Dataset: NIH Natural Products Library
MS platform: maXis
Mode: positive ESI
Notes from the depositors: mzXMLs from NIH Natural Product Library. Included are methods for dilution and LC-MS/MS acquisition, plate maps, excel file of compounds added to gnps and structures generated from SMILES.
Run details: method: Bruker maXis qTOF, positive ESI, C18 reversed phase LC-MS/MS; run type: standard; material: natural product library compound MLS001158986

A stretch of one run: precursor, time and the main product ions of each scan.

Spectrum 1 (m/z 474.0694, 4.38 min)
98.0225 [22]
135.0754 [31]
153.0869 [21]
211.0535 [23]
213.0794 [24]
237.1450 [21]
239.0571 [58]
240.0553 [48]
242.0401 [23]
295.0770 [21]
323.1133 [100]
333.0863 [27]
380.0690 [22]
390.1520 [22]

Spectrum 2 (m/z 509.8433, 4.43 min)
121.0624 [100]
146.0550 [39]
162.0524 [46]
212.9951 [43]
220.9335 [48]
250.9104 [39]
276.1296 [54]
349.1970 [33]
370.8022 [32]
405.1828 [41]
446.1511 [46]
448.2724 [47]
452.0602 [33]
507.3183 [41]

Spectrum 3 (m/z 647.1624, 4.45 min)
116.0741 [28]
146.9540 [27]
239.9947 [35]
265.0968 [62]
272.9409 [26]
293.0930 [100]
339.1398 [26]
381.8988 [34]
382.8562 [40]
422.0448 [31]
432.9743 [29]
433.1276 [35]
485.1215 [28]
532.3654 [28]

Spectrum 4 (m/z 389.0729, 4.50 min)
103.0549 [44]
103.8566 [58]
121.0661 [97]
131.0738 [51]
132.0760 [100]
137.0674 [48]
149.0208 [66]
159.0889 [48]
173.1167 [44]
225.9342 [49]
231.9933 [49]
251.1246 [47]
265.1839 [53]
276.1624 [62]

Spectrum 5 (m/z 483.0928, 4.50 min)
109.1014 [28]
121.0662 [95]
130.0671 [77]
132.0809 [100]
132.1017 [31]
133.0894 [29]
146.0648 [29]
220.0674 [29]
226.0987 [29]
251.1179 [31]
264.1381 [29]
365.1591 [31]
375.1530 [28]
389.1572 [30]

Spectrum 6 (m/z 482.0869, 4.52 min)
104.0494 [34]
121.0611 [65]
130.0609 [34]
131.0678 [36]
132.0787 [100]
144.0865 [38]
159.0991 [37]
169.1386 [35]
175.0837 [33]
187.0843 [58]
250.1225 [55]
276.0898 [34]
281.1393 [34]
287.1141 [36]

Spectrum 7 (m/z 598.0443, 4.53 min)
146.0197 [68]
173.0932 [36]
203.0787 [58]
218.0925 [47]
252.0556 [40]
253.0619 [50]
258.0826 [36]
279.0642 [50]
279.1639 [39]
307.0596 [36]
454.0882 [54]
511.1549 [100]
512.1556 [44]
513.1395 [39]

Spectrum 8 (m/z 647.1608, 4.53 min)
116.0687 [44]
118.9996 [50]
155.9716 [45]
245.0964 [34]
265.0947 [100]
266.0963 [49]
293.0867 [68]
329.1820 [37]
330.7365 [34]
369.9973 [41]
416.8108 [37]
467.1297 [36]
482.9711 [55]
487.8076 [33]

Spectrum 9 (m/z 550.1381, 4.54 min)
132.0755 [31]
146.0242 [41]
160.0370 [27]
164.0475 [21]
166.9431 [23]
220.1091 [29]
242.0587 [22]
247.0791 [21]
265.0951 [100]
267.0967 [20]
293.0877 [38]
342.2513 [22]
391.1527 [21]
401.1787 [22]

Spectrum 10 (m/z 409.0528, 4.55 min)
107.0605 [100]
108.0635 [25]
122.0983 [33]
135.0529 [49]
191.1313 [24]
224.0855 [24]
231.0821 [25]
235.1235 [31]
241.7740 [25]
265.0988 [24]
325.1181 [24]
344.9555 [25]
353.1213 [25]
391.1920 [24]

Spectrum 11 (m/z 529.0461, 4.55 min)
121.0625 [94]
132.0784 [98]
160.0798 [86]
172.1024 [86]
174.0504 [96]
207.1482 [94]
227.1477 [82]
243.9451 [82]
257.1054 [94]
277.1759 [98]
279.2307 [90]
333.0901 [82]
374.1558 [84]
432.1458 [100]

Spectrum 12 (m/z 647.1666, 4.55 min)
102.0675 [35]
146.0266 [27]
186.0829 [25]
239.9454 [30]
253.9430 [23]
262.0627 [26]
264.9025 [25]
265.0979 [100]
266.0967 [28]
275.1055 [26]
293.0937 [38]
406.1892 [24]
421.3827 [28]
445.1472 [24]

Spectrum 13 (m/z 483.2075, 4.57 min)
103.9014 [20]
117.0592 [18]
121.0634 [58]
130.0643 [60]
132.0816 [100]
144.0826 [18]
175.1177 [19]
220.0677 [23]
257.1085 [20]
269.1058 [33]
270.1075 [24]
288.0932 [19]
389.1752 [19]
473.1949 [18]

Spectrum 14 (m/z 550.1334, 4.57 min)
124.9495 [37]
132.0739 [32]
163.0497 [52]
265.0956 [97]
266.0923 [100]
293.0852 [51]
293.1181 [38]
366.2063 [38]
377.1917 [33]
391.8733 [48]
397.2220 [40]
451.4555 [45]
507.0003 [33]
514.1417 [32]

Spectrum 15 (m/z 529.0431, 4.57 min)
100.9905 [53]
114.0543 [51]
121.0646 [50]
130.0642 [53]
132.0798 [100]
146.0626 [47]
237.1266 [77]
251.1187 [45]
277.1897 [52]
278.1775 [48]
301.1649 [58]
377.8336 [47]
415.1347 [49]
485.2117 [45]

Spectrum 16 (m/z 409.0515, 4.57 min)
103.0551 [49]
110.0724 [48]
122.0948 [100]
126.8342 [54]
135.0547 [48]
136.0591 [54]
146.0434 [49]
163.0446 [49]
175.8906 [63]
194.0784 [55]
219.0580 [65]
234.1197 [80]
259.0653 [59]
343.9655 [51]

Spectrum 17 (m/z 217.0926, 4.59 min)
96.0209 [40]
105.0731 [31]
121.1083 [38]
129.0673 [54]
131.0511 [56]
146.0705 [54]
149.0917 [34]
161.0948 [100]
162.0930 [36]
173.0853 [31]
175.1131 [37]
176.1123 [31]
186.0963 [34]
202.1315 [31]

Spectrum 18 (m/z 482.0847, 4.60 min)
106.9275 [14]
117.0622 [14]
121.0659 [64]
130.0647 [58]
132.0793 [100]
177.1016 [13]
219.1060 [12]
257.1086 [16]
269.1064 [33]
270.1156 [14]
271.1199 [28]
272.1202 [13]
316.1329 [21]
326.1252 [14]

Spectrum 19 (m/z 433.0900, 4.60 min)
97.0966 [45]
141.8289 [42]
213.9430 [37]
215.1113 [100]
217.1581 [37]
241.0903 [41]
241.1153 [40]
257.9355 [47]
281.0738 [57]
340.9672 [37]
362.1325 [38]
366.1290 [84]
367.1435 [39]
431.1991 [45]

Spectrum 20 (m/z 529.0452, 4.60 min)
126.9215 [12]
131.0693 [10]
132.0748 [13]
163.1105 [10]
215.1149 [10]
235.0866 [10]
267.0282 [9]
275.1052 [11]
275.1589 [100]
295.1178 [10]
295.1794 [9]
432.1573 [26]
433.1524 [13]
522.2374 [10]

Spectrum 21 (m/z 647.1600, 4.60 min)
116.0660 [8]
168.1074 [9]
220.9370 [10]
245.8884 [8]
265.0968 [77]
265.1380 [11]
266.1004 [16]
267.0913 [16]
288.9313 [10]
293.0916 [100]
294.0921 [10]
298.0621 [9]
396.6547 [10]
406.1684 [9]

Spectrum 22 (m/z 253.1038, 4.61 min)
103.0541 [10]
105.0711 [23]
119.0835 [11]
131.0487 [14]
133.1013 [13]
135.0805 [100]
136.0817 [16]
145.0643 [15]
145.1009 [22]
146.0723 [40]
149.0965 [24]
161.0957 [66]
162.1012 [11]
175.1106 [9]

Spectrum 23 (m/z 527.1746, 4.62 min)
121.0590 [8]
158.9259 [10]
215.1090 [10]
249.0977 [8]
269.8913 [9]
275.1592 [100]
276.1675 [23]
277.2087 [10]
293.1736 [31]
301.1523 [10]
333.0793 [10]
357.3969 [8]
432.1531 [21]
478.2327 [8]

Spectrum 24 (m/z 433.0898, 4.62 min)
99.0676 [53]
135.0848 [73]
160.0670 [55]
171.9795 [63]
188.0782 [84]
215.1147 [81]
217.1543 [56]
227.1325 [63]
288.0930 [56]
299.0526 [60]
333.1297 [55]
374.1016 [64]
420.2473 [56]
431.2694 [100]

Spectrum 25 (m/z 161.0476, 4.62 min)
97.9772 [50]
103.0469 [29]
103.0611 [26]
105.0690 [30]
105.9952 [48]
115.0532 [41]
116.0609 [46]
117.0644 [34]
131.0458 [100]
133.1074 [49]
145.0627 [46]
146.0763 [34]
147.0745 [50]
159.0790 [38]

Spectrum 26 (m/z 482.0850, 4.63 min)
121.0640 [64]
130.0651 [38]
132.0796 [100]
136.0754 [20]
151.0302 [16]
187.0844 [30]
188.0891 [23]
240.1315 [17]
250.1288 [19]
257.1071 [24]
269.1083 [20]
270.1086 [23]
280.1213 [16]
326.1293 [32]

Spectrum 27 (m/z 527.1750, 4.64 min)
149.0386 [4]
150.9814 [4]
201.0775 [4]
217.1602 [5]
220.8537 [4]
275.1619 [100]
276.1622 [19]
277.1674 [5]
293.1716 [15]
294.1724 [5]
369.2556 [4]
408.2373 [4]
432.1502 [5]
446.0503 [4]

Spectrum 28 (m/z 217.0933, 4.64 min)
106.0793 [18]
116.0581 [19]
119.0912 [19]
131.0492 [35]
131.0853 [21]
133.1013 [43]
135.0803 [30]
142.0780 [30]
144.0467 [19]
145.0692 [75]
146.0722 [100]
149.0961 [45]
161.0952 [100]
176.1124 [19]

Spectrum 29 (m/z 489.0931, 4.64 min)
121.0642 [38]
122.0674 [11]
130.0650 [44]
132.0811 [100]
133.0844 [14]
144.0798 [14]
171.0922 [11]
173.1050 [10]
187.0865 [27]
199.0892 [13]
312.1441 [10]
316.1516 [9]
324.1676 [12]
330.1543 [15]

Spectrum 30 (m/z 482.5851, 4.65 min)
121.0630 [60]
130.0659 [52]
132.0798 [100]
212.7599 [19]
245.1149 [17]
250.1189 [37]
256.0908 [17]
257.1031 [34]
261.1223 [36]
310.1327 [18]
324.1820 [20]
326.1138 [32]
455.1886 [19]
464.2118 [18]
